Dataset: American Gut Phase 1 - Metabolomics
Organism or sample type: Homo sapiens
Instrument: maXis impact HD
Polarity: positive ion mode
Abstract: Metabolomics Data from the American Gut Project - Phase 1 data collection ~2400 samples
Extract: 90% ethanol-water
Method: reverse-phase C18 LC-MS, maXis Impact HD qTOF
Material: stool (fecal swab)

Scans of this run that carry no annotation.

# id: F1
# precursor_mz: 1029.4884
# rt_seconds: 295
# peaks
78.055  39
126.883  35
212.120  51
238.119  42
240.120  45
241.135  82
269.093  37
271.148  54
283.111  43
297.124  48
299.138  1000
300.145  233
317.115  46
326.083  38
343.131  38
362.134  38
377.162  38
394.283  38
409.153  62
453.173  40
500.052  51
501.020  46
508.167  42
579.227  40
583.248  107
584.260  45
605.389  39
644.233  37
670.263  42
695.363  144
696.372  61
713.350  156
731.356  66
858.405  42
1014.005  42
1029.487  571
$$$$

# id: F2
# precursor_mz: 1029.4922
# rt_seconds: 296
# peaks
193.132  26
199.113  26
215.084  30
220.216  34
238.115  38
240.116  28
257.132  38
258.112  27
271.112  26
272.113  29
288.127  40
299.137  1000
299.731  26
300.142  270
301.096  26
317.128  27
327.131  57
328.131  29
378.090  34
503.097  28
504.238  26
515.235  29
583.187  26
583.255  34
695.367  56
696.396  28
697.362  30
700.848  27
701.214  33
713.353  116
823.385  35
989.427  28
1011.535  26
1012.479  34
1014.504  34
1029.494  756
$$$$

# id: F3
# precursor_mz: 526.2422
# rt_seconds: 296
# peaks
176.084  107
196.115  78
205.149  78
211.099  83
220.021  70
227.112  91
235.058  70
255.104  107
275.238  88
287.100  70
299.137  294
300.139  91
322.744  94
330.136  227
331.142  80
356.154  99
369.827  88
373.187  88
374.170  112
387.200  72
404.988  88
413.003  72
428.281  80
432.292  78
444.727  94
447.228  88
465.217  78
471.351  80
488.220  72
489.286  102
492.680  72
498.111  72
515.254  147
523.261  110
524.015  75
526.240  1000
$$$$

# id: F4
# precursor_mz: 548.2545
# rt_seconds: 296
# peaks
89.056  91
133.084  55
167.140  51
177.111  77
203.083  60
213.097  44
215.079  50
221.137  57
222.090  53
229.092  46
241.103  70
253.099  53
255.111  77
257.092  50
258.101  63
285.121  50
297.125  55
299.136  357
301.111  55
302.127  48
303.038  47
327.141  43
331.131  50
411.164  46
446.197  76
447.205  46
453.235  60
467.197  44
529.212  57
537.265  98
537.771  120
542.795  47
545.270  51
545.340  99
545.784  50
548.254  1000
$$$$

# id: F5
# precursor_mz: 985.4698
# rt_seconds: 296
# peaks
136.078  97
179.073  64
205.096  69
213.070  69
239.113  61
241.137  97
253.862  107
254.095  79
255.103  61
257.126  104
284.120  76
287.143  66
297.124  84
299.092  69
299.139  1000
301.155  64
309.147  99
329.131  64
385.307  66
420.148  81
434.250  74
474.342  102
490.279  71
492.231  81
613.090  66
651.368  115
652.356  115
658.354  64
669.331  84
685.385  84
687.343  66
762.856  71
763.829  99
887.919  64
966.296  69
985.461  494
$$$$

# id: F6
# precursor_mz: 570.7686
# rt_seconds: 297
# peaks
99.043  101
177.107  125
188.090  107
190.086  107
195.088  161
205.100  277
211.094  217
240.123  217
241.136  131
243.108  146
244.090  116
253.141  116
266.115  116
271.142  125
293.137  143
295.107  116
299.138  1000
300.131  116
301.122  161
330.142  208
340.099  137
365.151  104
396.206  107
403.207  188
429.147  146
464.269  107
465.257  116
525.290  140
557.337  140
559.284  375
559.770  262
560.280  164
567.778  125
568.290  104
568.770  128
570.773  994
$$$$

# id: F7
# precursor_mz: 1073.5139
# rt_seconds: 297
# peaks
190.080  35
222.094  47
238.124  35
241.131  66
267.124  37
271.103  77
273.120  55
280.118  36
283.139  38
286.129  38
299.106  93
299.139  1000
300.147  194
301.163  42
315.136  40
317.118  30
327.128  52
353.153  35
383.326  35
403.189  36
408.154  48
409.158  31
411.153  45
455.206  32
461.129  32
498.219  33
521.282  31
739.402  156
740.400  63
741.411  31
757.381  58
758.383  50
834.325  32
867.398  35
869.421  41
1073.518  442
$$$$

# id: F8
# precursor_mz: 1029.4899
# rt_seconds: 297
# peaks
133.100  51
173.129  64
213.168  49
225.105  46
239.120  70
241.133  77
242.131  72
271.142  63
283.213  67
287.141  58
297.120  98
299.137  1000
300.109  46
300.141  159
303.129  51
317.110  44
327.132  58
343.129  44
353.145  46
462.196  46
555.272  49
617.242  47
659.444  63
695.372  61
713.339  73
724.254  57
780.555  46
784.911  57
823.377  61
836.356  46
849.430  47
863.691  52
898.549  52
993.489  57
1027.935  49
1029.489  233
$$$$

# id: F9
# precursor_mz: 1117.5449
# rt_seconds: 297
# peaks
90.067  48
130.061  41
149.130  39
212.083  47
221.154  44
225.100  59
255.104  51
264.104  47
267.114  62
271.105  42
297.123  77
298.263  53
299.138  1000
300.147  146
301.145  74
373.209  48
387.162  48
392.138  50
471.314  50
499.206  53
504.322  42
688.272  62
711.300  47
719.916  54
783.427  119
784.418  68
801.402  107
802.405  81
823.416  41
911.284  44
913.457  87
1057.524  44
1081.413  51
1114.455  47
1114.610  48
1117.531  445
$$$$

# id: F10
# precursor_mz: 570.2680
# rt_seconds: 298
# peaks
89.059  111
132.082  72
134.091  76
168.087  87
197.072  81
198.121  81
220.057  89
226.110  124
243.105  109
255.113  92
271.143  111
273.124  96
299.138  823
300.143  100
320.135  74
330.142  96
343.108  109
353.163  81
353.199  76
357.276  103
371.159  89
387.165  92
404.209  155
418.185  79
461.024  85
461.660  100
466.218  81
479.716  79
489.983  83
525.289  120
559.278  238
559.776  142
566.988  118
567.243  94
568.293  210
570.267  1000
$$$$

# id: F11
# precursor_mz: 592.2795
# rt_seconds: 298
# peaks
89.057  170
131.085  80
133.084  104
137.092  99
174.098  87
187.151  83
190.083  116
204.083  85
205.097  177
209.964  111
211.084  121
212.123  125
227.120  80
229.098  97
253.095  132
255.104  83
291.007  76
299.138  711
300.137  111
301.118  109
323.163  80
344.160  102
347.237  97
383.323  85
399.470  76
403.153  85
414.307  132
513.189  80
548.320  80
581.287  151
581.789  194
582.805  92
589.271  90
589.797  161
590.301  147
592.278  1000
$$$$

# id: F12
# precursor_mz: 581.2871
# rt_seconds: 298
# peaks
89.061  93
133.086  237
148.072  106
172.038  88
175.116  96
209.106  177
210.115  111
225.108  93
238.110  111
253.133  141
269.127  146
271.105  149
271.151  101
295.181  101
296.800  104
296.855  81
297.124  1000
298.126  258
299.141  460
300.139  134
313.118  111
330.148  182
331.125  88
342.154  106
342.197  101
357.130  124
362.105  91
419.164  131
429.206  93
435.181  126
450.192  96
462.209  106
475.661  83
565.249  129
566.086  86
579.756  124
$$$$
